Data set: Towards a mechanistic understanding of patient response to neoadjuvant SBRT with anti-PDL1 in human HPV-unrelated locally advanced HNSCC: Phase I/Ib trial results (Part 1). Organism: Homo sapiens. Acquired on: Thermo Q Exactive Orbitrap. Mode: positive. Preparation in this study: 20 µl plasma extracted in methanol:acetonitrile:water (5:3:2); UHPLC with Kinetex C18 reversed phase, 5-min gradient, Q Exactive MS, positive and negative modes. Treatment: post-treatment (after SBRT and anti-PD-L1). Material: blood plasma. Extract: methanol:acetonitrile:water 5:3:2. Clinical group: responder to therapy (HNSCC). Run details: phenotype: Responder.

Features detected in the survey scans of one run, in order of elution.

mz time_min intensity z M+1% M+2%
582.207 0.69 1.5e5 - - -
84.058 0.69 1.2e5 - - -
659.834 0.69 1.1e5 - - -
198.010 0.69 9.6e4 - - -
155.082 0.69 5.6e4 - - -
130.123 0.69 4.7e4 - - -
115.958 0.69 4.2e4 - - -
89.072 0.69 3.3e4 - - -
240.925 0.70 1.6e5 - - -
261.037 0.70 1.0e5 - - -
311.035 0.70 5.9e4 - - -
201.087 0.70 5.8e4 - - -
218.984 0.70 1.9e5 - - -
212.043 0.70 1.4e5 - - -
258.110 0.70 1.3e5 - - -
345.962 0.70 8.5e4 - - -
100.989 0.70 8.2e4 - - -
116.011 0.70 7.0e4 - - -
407.962 0.70 6.0e4 - - -
168.961 0.70 5.7e4 - - -
329.030 0.70 5.0e4 - - -
195.968 0.70 4.9e4 - - -
210.076 0.70 3.5e4 - - -
84.056 0.71 1.7e5 - - -
288.004 0.71 8.6e4 - - -
162.076 0.72 2.4e5 - - -
205.082 0.72 2.4e5 - - -
201.984 0.72 2.2e5 - - -
187.071 0.72 1.7e5 - - -
156.984 0.72 1.5e5 - - -
385.980 0.72 1.3e5 - - -
263.123 0.72 1.2e5 - - -
262.139 0.72 9.7e4 - - -
317.056 0.72 8.6e4 - - -
361.954 0.72 8.3e4 - - -
116.995 0.72 4.9e4 - - -
142.123 0.72 3.6e4 - - -
374.097 0.72 3.6e4 - - -
199.133 0.72 3.4e4 - - -
179.107 0.72 3.1e4 - - -
359.957 0.72 1.2e5 - - -
337.996 0.72 8.2e4 - - -
159.084 0.72 7.2e4 - - -
160.060 0.72 6.5e4 - - -
185.056 0.72 6.0e4 - - -
286.103 0.72 4.5e4 - - -
128.062 0.72 3.9e4 - - -
120.012 0.72 3.5e4 - - -
153.022 0.72 3.5e4 - - -
138.091 0.72 3.3e4 - - -
269.107 0.73 2.9e4 - - -
101.035 0.73 2.5e4 - - -
325.977 0.73 1.0e5 - - -
315.079 0.73 8.2e4 - - -
224.067 0.73 5.1e4 - - -
667.176 0.73 4.9e4 - - -
150.038 0.73 4.2e4 - - -
520.139 0.73 4.0e4 - - -
594.157 0.73 3.8e4 - - -
465.968 0.73 3.5e4 - - -
485.112 0.73 3.0e4 - - -
209.153 0.73 2.8e4 - - -
357.066 0.73 2.8e4 - - -
227.164 0.73 2.5e4 - - -
107.071 0.74 3.0e4 - - -
360.150 0.74 2.9e4 - - -
237.221 0.74 2.8e4 - - -
188.035 0.74 2.2e4 - - -
87.081 0.75 7.3e4 - - -
297.242 0.75 3.0e4 - - -
211.169 0.75 2.8e4 - - -
168.123 0.75 2.1e4 - - -
314.095 0.75 1.8e5 - - -
292.113 0.75 7.1e4 - - -
443.986 0.75 6.0e4 - - -
71.050 0.75 2.3e4 - - -
539.145 0.75 2.3e4 - - -
225.185 0.75 2.1e4 - - -
159.065 0.75 2.1e4 - - -
135.117 0.76 2.6e4 - - -
521.136 0.76 2.3e4 - - -
253.216 0.77 2.3e4 - - -
196.097 0.77 2.1e4 - - -
215.066 0.77 1.1e5 - - -
117.103 0.77 9.5e4 - - -
338.050 0.77 4.5e4 - - -
192.032 0.77 4.3e4 - - -
340.047 0.77 3.8e4 - - -
203.081 0.77 3.4e4 - - -
389.973 0.77 3.2e4 - - -
213.148 0.77 3.1e4 - - -
181.999 0.77 2.4e4 - - -
709.072 0.77 2.3e4 - - -
149.027 0.79 3.6e4 - - -
109.029 0.79 3.0e4 - - -
188.092 0.79 3.0e4 - - -
183.996 0.79 2.4e4 - - -
133.050 0.79 2.0e4 - - -
713.066 0.80 5.1e4 - - -
231.061 0.80 4.7e4 - - -
177.043 0.80 4.4e4 - - -
715.063 0.80 4.3e4 - - -
711.069 0.80 4.2e4 - - -
179.040 0.80 3.9e4 - - -
174.995 0.80 2.7e4 - - -
379.990 0.80 2.6e4 - - -
717.060 0.80 2.4e4 - - -
127.058 0.80 2.3e4 - - -
343.005 0.80 2.1e4 - - -
129.102 0.81 2.3e4 - - -
203.975 0.81 2.0e4 - - -
133.968 0.81 4.4e4 - - -
112.896 0.81 2.8e4 - - -
130.077 0.81 2.7e4 - - -
129.091 0.81 2.4e4 - - -
204.063 0.81 2.4e4 - - -
169.097 0.82 4.8e4 - - -
152.032 0.82 2.7e4 - - -
202.029 0.83 4.9e4 - - -
220.954 0.83 4.0e4 - - -
199.083 0.83 3.8e4 - - -
166.943 0.83 3.6e4 - - -
205.029 0.84 4.7e4 - - -
182.029 0.84 4.6e4 - - -
192.069 0.84 2.8e4 - - -
233.982 0.84 2.6e4 - - -
86.026 0.84 2.5e4 - - -
230.990 0.85 8.1e4 - - -
281.922 0.85 7.2e4 - - -
189.959 0.85 6.2e4 - - -
174.034 0.85 5.2e4 - - -
335.977 0.85 4.9e4 - - -
166.058 0.85 3.5e4 - - -
97.534 0.85 3.2e4 - - -
193.034 0.85 2.7e5 - - -
129.018 0.85 2.5e5 - - -
87.100 0.85 2.4e5 - - -
147.029 0.85 2.3e5 - - -
175.024 0.85 1.9e5 1 22 -
157.013 0.85 6.4e4 - - -
119.049 0.85 5.9e4 - - -
611.187 0.85 2.4e4 - - -
188.128 0.85 2.2e4 - - -
139.003 0.87 1.0e5 - - -
121.101 0.87 3.3e4 - - -
307.113 0.87 2.8e4 - - -
269.247 0.87 2.4e4 - - -
237.221 0.87 2.4e4 - - -
242.982 0.87 2.2e5 - - -
236.998 0.87 1.6e5 - - -
302.019 0.87 1.2e5 - - -
162.058 0.87 8.1e4 - - -
199.046 0.87 7.2e4 - - -
205.086 0.87 6.7e4 - - -
111.008 0.87 6.4e4 - - -
147.044 0.87 6.0e4 - - -
219.966 0.87 5.3e4 - - -
291.951 0.87 5.1e4 - - -
190.987 0.87 5.1e4 - - -
536.165 0.87 4.1e4 - - -
272.007 0.87 4.0e4 - - -
167.963 0.87 3.8e4 - - -
137.079 0.87 3.8e4 - - -
227.164 0.87 3.2e4 - - -
211.169 0.87 3.2e4 - - -
172.206 0.87 3.2e4 - - -
115.070 0.87 2.9e4 - - -
225.185 0.87 2.7e4 - - -
213.148 0.87 2.6e4 - - -
224.128 0.87 2.5e4 - - -
359.028 0.87 2.4e4 - - -
214.003 0.88 1.0e5 - - -
151.950 0.88 3.4e4 - - -
594.158 0.88 3.2e4 - - -
133.100 0.88 2.9e4 - - -
107.086 0.88 2.7e4 - - -
374.098 0.88 2.5e4 - - -
301.141 0.88 2.5e4 - - -
96.961 0.88 2.5e4 - - -
121.065 0.88 2.3e4 - - -
80.026 0.88 2.3e4 - - -
159.102 0.88 2.2e4 - - -
595.135 0.89 2.4e4 - - -
168.013 0.89 7.3e4 - - -
196.008 0.89 3.0e4 - - -
179.107 0.89 2.4e4 - - -
170.981 0.89 2.3e4 - - -
149.953 0.90 5.3e4 - - -
172.992 0.90 2.3e4 - - -
169.960 0.92 2.7e4 - - -
102.536 0.93 8.2e4 - - -
137.071 0.93 2.4e4 - - -
119.082 0.93 2.3e4 - - -
146.961 0.95 3.5e4 - - -
217.105 0.95 2.9e4 - - -
166.943 0.95 2.4e4 - - -
161.969 0.95 2.1e4 - - -
144.982 0.96 4.6e4 - - -
143.107 0.96 4.0e4 - - -
194.081 0.96 2.7e4 - - -
167.081 0.96 2.5e4 - - -
153.055 0.97 2.7e4 - - -
162.007 0.97 2.6e4 - - -
71.050 0.97 2.6e4 - - -
137.987 0.97 1.5e5 - - -
114.972 0.97 1.2e5 - - -
262.038 0.97 9.8e4 - - -
194.975 0.97 3.8e4 - - -
97.065 0.97 2.9e4 - - -
224.128 0.97 2.9e4 - - -
138.091 0.97 2.8e4 - - -
133.099 0.97 2.7e4 - - -
165.091 0.97 2.7e4 - - -
130.159 0.97 2.6e4 - - -
204.967 0.97 2.6e4 - - -
168.102 0.97 2.5e4 - - -
127.058 0.97 2.3e4 - - -
150.055 0.97 2.1e4 - - -
119.086 0.97 1.9e4 - - -
667.176 0.98 2.4e4 - - -
269.247 0.98 2.3e4 - - -
129.074 0.98 2.0e4 - - -
130.077 0.98 2.8e4 - - -
132.004 0.98 2.0e4 - - -
82.015 1.01 2.7e4 - - -
109.522 1.01 2.4e4 - - -
128.951 1.02 2.7e5 - - -
153.066 1.02 2.6e5 - - -
130.008 1.02 2.5e5 - - -
154.990 1.02 2.1e5 - - -
111.021 1.02 2.0e5 - - -
123.041 1.02 1.9e5 - - -
122.547 1.02 1.7e5 - - -
145.035 1.02 1.5e5 - - -
169.977 1.02 1.3e5 - - -
218.139 1.02 1.2e5 - - -
229.155 1.02 1.1e5 - - -
153.998 1.02 1.1e5 - - -
139.018 1.02 1.0e5 - - -
184.986 1.02 9.2e4 - - -
223.988 1.02 9.1e4 - - -
190.979 1.02 9.1e4 - - -
111.985 1.02 8.2e4 - - -
156.042 1.02 8.1e4 - - -
135.003 1.02 7.3e4 - - -
226.084 1.02 7.3e4 - - -
199.029 1.02 6.6e4 - - -
156.991 1.02 5.7e4 - - -
185.983 1.02 5.5e4 - - -
192.976 1.02 5.2e4 - - -
154.050 1.02 4.9e4 - - -
153.033 1.02 4.8e4 - - -
435.170 1.02 4.7e4 - - -
185.023 1.02 4.1e4 - - -
82.066 1.02 4.1e4 - - -
152.036 1.02 3.8e4 - - -
178.991 1.02 3.7e4 - - -
186.981 1.02 3.0e4 - - -
436.166 1.02 2.8e4 - - -
309.130 1.02 2.8e4 - - -
156.984 1.02 2.8e4 - - -
90.977 1.02 2.7e4 - - -
115.095 1.02 2.5e4 - - -
215.164 1.02 2.5e4 - - -
150.077 1.02 2.5e4 - - -
263.149 1.02 2.5e4 - - -
221.117 1.02 2.5e4 - - -
174.957 1.02 2.3e4 - - -
389.973 1.02 2.3e4 - - -
155.974 1.02 2.3e4 - - -
201.148 1.02 2.2e4 - - -
91.028 1.02 5.7e4 - - -
249.054 1.02 3.5e4 - - -
174.128 1.02 2.6e4 - - -
113.096 1.02 2.0e4 - - -
111.520 1.04 8.3e4 - - -
139.988 1.04 7.1e4 - - -
141.983 1.04 5.1e4 - - -
200.201 1.04 2.6e4 - - -
200.092 1.04 2.2e4 - - -
85.077 1.04 2.3e5 - - -
230.982 1.04 4.1e4 - - -
157.989 1.04 3.8e4 - - -
88.113 1.04 3.0e4 - - -
158.986 1.04 2.5e4 - - -
167.081 1.04 2.4e4 - - -
182.058 1.04 2.4e4 - - -
94.547 1.05 3.9e4 - - -
269.247 1.07 2.1e4 - - -
121.065 1.07 1.8e4 - - -
203.066 1.08 4.2e4 - - -
337.075 1.08 2.7e4 - - -
157.061 1.08 2.1e4 - - -
247.129 1.09 2.6e4 - - -
208.039 1.09 5.2e4 - - -
164.067 1.09 4.0e4 - - -
406.138 1.09 2.4e4 - - -
191.103 1.09 2.3e4 - - -
317.056 1.09 2.3e4 - - -
133.101 1.09 2.3e4 - - -
133.097 1.09 2.3e4 - - -
141.051 1.10 4.3e4 - - -
322.077 1.10 3.9e4 - - -
182.058 1.10 2.7e4 - - -
231.061 1.11 3.4e4 - - -
125.024 1.11 2.0e4 - - -
129.055 1.11 1.1e5 - - -
221.117 1.11 2.9e4 - - -
164.071 1.11 2.6e4 - - -
197.992 1.11 2.0e4 - - -
125.038 1.12 3.1e4 - - -
102.536 1.13 1.4e5 - - -
70.030 1.13 3.8e4 - - -
193.122 1.13 2.6e4 - - -
99.513 1.15 7.2e4 - - -
107.086 1.15 2.5e4 - - -
117.960 1.15 2.4e4 - - -
148.018 1.16 2.0e5 - - -
171.993 1.16 1.9e5 - - -
171.034 1.16 1.0e5 - - -
195.993 1.16 9.1e4 - - -
94.546 1.16 6.3e4 - - -
173.030 1.16 6.0e4 - - -
110.009 1.16 5.1e4 - - -
115.964 1.16 4.8e4 - - -
131.049 1.16 4.4e4 - - -
168.016 1.16 3.8e4 - - -
104.031 1.16 3.5e4 - - -
128.082 1.16 3.3e4 - - -
166.943 1.16 2.6e4 - - -
109.029 1.16 2.5e4 - - -
82.015 1.16 2.3e4 - - -
99.056 1.17 1.4e5 - - -
129.055 1.17 1.2e5 - - -
184.097 1.17 3.5e4 - - -
172.169 1.17 2.9e4 - - -
263.149 1.17 2.7e4 - - -
150.091 1.17 2.5e4 - - -
159.102 1.17 2.3e4 - - -
181.993 1.17 2.3e4 - - -
115.070 1.17 2.3e4 - - -
202.107 1.17 2.1e4 - - -
167.963 1.17 1.8e4 - - -
176.013 1.17 1.3e5 - - -
112.018 1.17 7.7e4 - - -
167.999 1.17 6.1e4 - - -
100.012 1.17 4.6e4 - - -
389.973 1.17 2.6e4 - - -
194.081 1.17 2.6e4 - - -
121.065 1.17 2.2e4 - - -
107.050 1.17 2.2e4 - - -
132.004 1.17 2.0e4 - - -
130.017 1.17 2.0e4 - - -
100.033 1.18 3.3e4 - - -
112.062 1.18 2.9e4 - - -
147.076 1.18 2.5e4 - - -
80.026 1.18 2.1e4 - - -
102.536 1.19 1.3e5 - - -
90.977 1.19 2.6e4 - - -
168.102 1.19 2.2e4 - - -
129.055 1.20 1.1e5 - - -
485.112 1.20 2.4e4 - - -
185.081 1.20 2.2e4 - - -
201.148 1.21 2.2e4 - - -
301.141 1.21 3.1e4 - - -
97.065 1.21 2.6e4 - - -
595.136 1.21 2.4e4 - - -
181.026 1.21 2.2e4 - - -
120.024 1.24 2.3e5 - - -
122.019 1.24 6.1e4 - - -
84.960 1.24 5.8e4 - - -
217.105 1.24 3.0e4 - - -
165.091 1.24 2.5e4 - - -
406.138 1.24 2.4e4 - - -
117.960 1.24 2.4e4 - - -
116.962 1.24 2.1e4 - - -
159.102 1.24 2.1e4 - - -
200.092 1.24 2.0e4 - - -
88.024 1.25 2.0e5 - - -
237.221 1.25 2.7e4 - - -
121.040 1.25 2.1e4 - - -
100.510 1.27 2.8e4 - - -
150.077 1.27 2.7e4 - - -
125.043 1.27 2.5e4 - - -
209.092 1.28 1.4e5 - - -
148.977 1.28 1.4e5 - - -
324.217 1.28 9.9e4 - - -
149.060 1.28 8.5e4 - - -
126.972 1.28 5.7e4 - - -
174.128 1.28 3.2e4 - - -
594.158 1.28 3.2e4 - - -
482.154 1.28 3.0e4 - - -
106.050 1.28 3.0e4 - - -
374.098 1.28 2.9e4 - - -
357.066 1.28 2.8e4 - - -
196.097 1.28 2.6e4 - - -
200.128 1.28 2.6e4 - - -
269.247 1.28 2.5e4 - - -
197.992 1.28 2.3e4 - - -
159.065 1.28 2.2e4 - - -
